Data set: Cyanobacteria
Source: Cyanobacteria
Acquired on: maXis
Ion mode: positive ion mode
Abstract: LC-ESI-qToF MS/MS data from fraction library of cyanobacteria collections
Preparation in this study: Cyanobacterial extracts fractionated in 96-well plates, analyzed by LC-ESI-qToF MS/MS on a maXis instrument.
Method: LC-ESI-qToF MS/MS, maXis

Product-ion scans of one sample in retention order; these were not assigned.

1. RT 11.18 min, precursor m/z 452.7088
178.980 65
181.950 72
184.879 60
200.951 55
216.064 71
226.949 100
228.226 57
256.266 65
256.293 77
260.011 62
268.844 63
270.317 57
298.299 55
303.271 71
320.881 75
329.166 72
371.165 52
385.168 42
388.293 78
397.260 71
401.280 62
450.239 57
450.505 85
450.852 62
451.205 52

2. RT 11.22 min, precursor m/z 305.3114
132.984 55
205.247 60
235.124 60
238.904 55
263.123 71
265.056 48
265.098 61
266.224 56
303.140 100

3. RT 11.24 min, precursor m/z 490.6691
158.965 45
190.041 48
203.921 44
215.024 41
216.924 89
217.077 45
218.916 37
219.061 48
226.945 47
233.072 44
245.075 38
270.312 42
272.159 43
274.808 41
284.909 48
288.930 52
352.903 41
357.038 44
399.171 60
420.881 39
422.965 41
446.999 37
487.362 41
488.326 100
488.494 51
488.839 42

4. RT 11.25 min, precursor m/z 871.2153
153.162 8
158.964 10
223.105 10
226.950 100
248.768 9
285.222 9
294.940 17
316.193 10
336.926 8
362.929 31
366.275 8
430.911 25
438.504 9
446.806 8
496.150 8
498.905 21
511.896 8
524.825 9
550.493 8
566.893 45
620.336 8
624.839 9
634.894 13
669.852 8
702.858 23
707.481 8
710.644 8
770.812 8
838.746 8
838.835 9
857.445 11
867.552 12
868.551 8
868.855 8
869.571 9
869.641 8

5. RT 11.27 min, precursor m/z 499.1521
157.101 3
158.962 12
184.884 2
226.948 100
227.954 5
228.953 7
248.742 3
266.815 2
294.937 4
311.220 2
312.245 2
317.176 2
320.859 5
322.385 2
362.924 22
363.922 2
371.172 2
388.849 2
399.230 2
430.912 6
431.918 2
452.478 7
453.482 5
454.789 2
455.308 3
456.843 2
457.309 2
495.571 6
496.024 2
496.306 6
496.428 2
496.573 4
496.816 3
497.300 4
497.334 2
497.563 4

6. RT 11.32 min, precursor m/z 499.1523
90.977 3
100.129 3
150.145 3
158.963 18
173.879 3
184.891 4
226.950 100
227.953 4
228.958 4
240.265 2
294.934 9
295.933 2
296.169 3
297.987 3
320.865 4
324.218 3
362.926 20
363.922 4
371.169 3
428.291 2
430.916 10
432.960 3
452.479 7
455.314 3
456.312 2
464.297 4
464.525 3
466.439 3
495.562 3
496.242 3
496.324 8
496.460 3
496.809 6
497.267 6
497.313 3
497.573 5

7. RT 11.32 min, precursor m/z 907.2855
158.959 15
226.949 100
294.946 19
310.315 12
312.295 11
329.249 8
362.918 19
364.935 11
400.257 10
430.916 22
431.914 8
437.334 9
498.899 10
547.229 11
554.800 10
564.261 13
565.255 13
587.248 9
592.253 11
607.254 17
608.258 39
625.268 39
625.873 9
626.267 12
634.879 36
635.883 11
661.519 9
702.865 28
770.845 30
836.389 9
837.604 10
838.940 9
903.562 30
904.566 32
904.704 9
905.569 20

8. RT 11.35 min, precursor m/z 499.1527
146.110 5
158.964 12
159.962 4
162.938 4
226.802 5
226.949 100
227.951 7
228.951 3
240.265 3
259.027 5
263.126 3
294.935 6
320.864 4
362.925 13
363.921 4
364.932 4
368.353 3
386.860 4
428.142 4
430.917 4
434.277 3
441.217 4
452.500 3
453.480 4
456.308 4
457.337 3
461.776 4
492.005 3
495.578 3
495.844 5
496.323 7
496.569 5
497.269 11
497.573 2

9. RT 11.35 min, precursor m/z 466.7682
165.094 58
195.016 48
199.100 71
226.949 53
237.142 46
240.200 46
326.116 51
463.783 71
464.508 100
464.752 46

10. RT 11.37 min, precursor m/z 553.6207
146.123 2
200.957 2
201.098 2
215.109 2
226.952 5
255.288 2
263.143 2
292.163 2
294.928 3
323.710 2
352.918 3
362.920 3
363.937 2
371.223 2
385.160 2
419.670 2
420.790 3
441.215 3
442.223 2
453.735 2
497.050 2
497.279 100
498.220 2
498.282 39
499.286 6
508.546 18
509.551 3
515.308 4
538.301 3
550.631 3
550.719 2
551.055 5
551.354 8
551.552 2
551.630 8
551.834 3

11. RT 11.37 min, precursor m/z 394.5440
74.019 24
118.064 34
134.095 100
135.095 51
140.049 20
158.959 45
158.983 20
178.983 20
179.089 28
203.007 21
205.196 24
223.123 24
226.948 85
253.179 22
257.937 29
287.181 24
322.253 20
323.262 43
350.206 22
350.799 47
355.255 24
362.189 32

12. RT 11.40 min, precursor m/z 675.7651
147.065 38
158.963 27
226.948 100
263.123 43
268.844 27
269.860 27
270.975 34
311.133 32
357.197 27
367.704 29
371.169 28
372.163 26
374.870 25
398.881 31
402.933 25
404.908 25
407.282 26
407.800 30
437.189 25
450.270 29
463.201 28
472.897 53
498.275 28
519.328 27
524.861 32
538.875 25
605.415 27
606.385 25
609.805 25
610.631 26
629.552 27
643.397 30
643.634 27
663.456 40
664.463 32
672.471 27

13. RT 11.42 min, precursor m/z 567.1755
90.973 7
94.938 4
158.963 14
158.995 4
161.021 4
226.951 91
226.985 5
227.959 7
237.157 5
256.266 5
282.317 5
292.952 7
294.937 23
362.926 100
363.930 12
364.939 4
420.273 5
428.932 4
430.913 54
431.910 8
431.946 5
432.923 4
438.367 5
467.497 4
470.323 4
471.735 5
473.717 4
476.970 4
483.017 4
497.786 4
498.903 8
564.395 4
564.603 6
564.643 6
565.290 6
565.443 5

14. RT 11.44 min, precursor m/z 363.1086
90.977 5
129.989 4
149.019 4
150.950 5
156.982 4
158.963 48
159.966 9
161.052 3
163.144 4
226.950 100
227.947 4
228.958 4
231.096 4
252.877 4
256.182 4
314.218 5
324.082 4
337.752 4
360.313 4
361.103 4
361.149 2
361.222 3

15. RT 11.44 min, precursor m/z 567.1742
135.007 9
152.999 7
158.962 57
199.100 11
216.922 9
223.093 8
226.260 8
226.949 59
228.950 10
231.192 8
233.148 9
248.131 10
268.296 9
269.778 10
277.145 10
294.939 47
295.940 8
300.827 7
362.923 100
363.079 8
363.916 15
388.235 9
427.397 8
429.959 7
430.910 55
437.193 9
439.163 8
498.912 9
506.579 9
520.580 8
530.528 16
535.296 12
564.377 9
564.608 13
565.334 9
565.609 13

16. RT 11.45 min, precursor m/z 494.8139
154.091 8
158.961 16
158.995 10
166.883 8
200.948 8
222.968 7
226.949 100
242.278 19
243.946 9
268.299 8
269.213 7
270.308 10
271.323 8
276.129 8
290.963 7
291.153 8
303.237 7
362.923 6
410.718 9
430.916 10
447.353 9
450.696 8
451.791 8
453.791 6
454.790 7
463.967 7
491.207 7
491.374 7
492.301 8
492.449 8
492.551 16

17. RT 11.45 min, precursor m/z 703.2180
122.056 8
158.962 56
158.992 8
173.127 8
201.957 8
226.950 100
227.953 14
228.959 8
233.108 8
251.121 9
251.175 8
275.128 8
287.151 7
294.933 12
309.223 8
339.136 8
344.141 8
362.926 31
375.201 8
378.867 9
430.913 67
437.176 8
469.918 8
474.246 7
495.299 8
498.899 44
566.886 42
567.893 14
634.884 8
636.435 7
663.462 10
669.458 8
669.800 7
699.494 11
699.989 7
700.507 7

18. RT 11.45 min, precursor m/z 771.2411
158.960 14
159.962 7
199.977 7
200.953 7
226.950 100
227.955 15
268.965 9
294.932 14
301.151 7
311.923 7
337.240 8
357.147 10
362.007 7
362.923 25
397.233 9
403.296 7
423.453 8
430.914 45
432.914 7
472.925 8
482.317 8
498.900 77
499.901 15
508.569 8
515.277 12
526.384 7
551.352 8
566.821 8
566.887 36
568.897 12
630.306 11
634.876 33
635.878 7
768.506 14
769.044 9
769.561 10

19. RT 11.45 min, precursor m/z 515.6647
77.022 10
152.804 10
158.963 15
161.140 12
193.118 100
200.946 9
226.946 27
237.107 93
241.278 10
242.280 15
242.926 22
243.939 20
294.149 10
311.935 23
315.182 10
348.094 11
356.227 10
379.947 13
422.814 11
434.970 12
446.826 9
447.913 11
453.794 12
473.332 9
513.152 12
513.331 23
513.413 13

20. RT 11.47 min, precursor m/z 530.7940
90.981 9
149.052 8
150.999 10
157.019 9
158.960 15
188.814 8
226.949 100
267.157 7
269.190 8
269.958 10
291.194 8
305.153 8
326.889 10
328.910 9
357.065 7
362.925 13
369.263 9
392.970 8
407.061 8
415.738 8
425.232 9
429.898 8
430.919 8
446.323 8
459.363 8
466.736 10
471.793 8
495.335 11
498.902 15
527.357 13
527.518 7
528.404 8
528.542 9
528.599 8

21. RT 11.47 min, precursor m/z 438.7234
186.884 71
214.251 94
217.189 75
243.285 77
347.390 100
360.336 88
371.169 87
372.179 77
406.154 73

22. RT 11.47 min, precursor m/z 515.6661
158.967 16
184.890 20
193.119 100
194.123 30
218.108 12
226.948 45
237.108 74
238.111 36
240.904 13
242.924 15
243.950 15
244.951 13
280.941 20
290.797 14
305.174 14
323.319 13
336.798 15
352.836 14
362.923 14
378.833 21
379.918 15
380.353 13
424.063 12
467.454 19
472.428 15
489.828 13
512.332 24
512.431 16
513.292 13
513.333 14
513.557 12

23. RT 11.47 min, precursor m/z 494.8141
90.977 10
94.054 12
156.912 11
158.963 19
173.115 10
226.949 100
242.277 12
268.296 12
270.319 16
274.801 14
282.153 11
282.888 14
285.098 14
294.279 10
294.936 13
316.034 11
318.792 12
331.017 14
351.171 10
358.149 11
361.871 15
362.928 28
373.861 12
385.182 14
404.256 10
411.001 11
453.802 12
454.481 10
455.323 18
455.359 10
459.807 12
491.816 12
492.297 19
492.547 19
493.220 11
493.304 11

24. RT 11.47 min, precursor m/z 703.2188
53.970 8
135.051 7
144.851 6
158.963 39
177.109 6
181.084 7
221.112 7
226.950 57
228.967 6
326.918 6
362.926 43
371.181 8
390.882 6
401.927 10
423.302 6
430.912 100
431.916 8
432.921 6
432.962 6
436.910 8
462.503 6
495.275 7
498.899 44
499.900 10
535.573 7
551.310 6
566.889 32
634.869 6
639.461 6
657.208 6
663.241 6
669.487 6
669.950 6
699.502 9
699.992 9
701.380 10

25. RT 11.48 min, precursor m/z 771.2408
146.120 7
158.964 22
161.016 9
196.782 8
226.951 100
228.959 10
277.142 9
294.934 9
362.925 40
376.165 8
378.256 9
401.963 8
415.219 8
430.914 20
431.915 8
442.870 8
487.426 8
495.281 8
498.839 10
498.901 45
510.281 12
522.607 8
566.888 58
566.943 12
567.892 10
634.869 26
635.894 9
685.244 9
692.823 8
701.386 8
702.424 12
727.483 13
728.507 20
731.507 8
767.536 8
769.182 8

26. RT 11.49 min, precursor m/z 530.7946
129.984 16
146.978 18
158.980 19
160.151 19
192.891 14
212.859 16
226.951 100
227.958 18
228.950 13
284.269 13
284.306 18
362.930 16
363.159 14
430.915 12
442.527 12
455.317 13
460.183 19
489.287 13
496.837 16
528.286 18
528.537 17
528.549 14

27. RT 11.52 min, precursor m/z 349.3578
226.955 100
249.109 93
271.126 93
337.939 90
347.074 90

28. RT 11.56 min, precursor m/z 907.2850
158.962 23
210.004 8
226.949 100
227.950 15
253.137 8
294.943 17
348.987 10
362.923 34
381.308 8
430.913 29
493.119 8
498.908 19
523.286 7
537.245 7
566.888 17
575.285 7
582.226 7
589.508 8
602.810 8
606.256 9
607.254 9
608.260 10
613.285 8
625.273 15
634.880 25
661.398 8
674.909 8
694.800 9
702.866 49
770.856 54
772.866 10
881.582 9
903.561 11
904.566 23
905.573 19
905.719 8

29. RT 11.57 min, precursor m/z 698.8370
104.135 6
158.964 24
174.955 5
178.999 5
182.149 6
226.950 100
274.119 5
294.934 9
312.300 6
320.860 7
352.891 6
357.152 5
359.216 7
362.927 17
380.229 7
388.852 5
425.208 5
430.915 54
431.910 8
447.808 5
498.899 5
524.857 9
533.954 6
566.891 19
567.891 7
635.553 6
646.268 5
650.488 6
652.936 5
669.467 6
669.956 5
676.953 6
692.850 7
694.931 6
696.661 11
697.010 5

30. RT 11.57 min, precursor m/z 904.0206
158.963 11
184.885 8
226.952 100
227.955 11
228.948 9
294.938 17
320.858 8
326.875 8
362.928 24
393.322 7
425.138 7
430.915 42
498.908 11
500.873 8
502.205 7
516.245 8
531.254 7
537.240 10
557.227 7
566.893 14
575.214 8
581.074 9
607.260 19
608.252 9
624.253 7
625.262 10
627.274 8
634.874 26
647.867 7
702.869 12
770.850 21
838.841 10
843.577 7
866.682 7
869.900 10
901.629 8
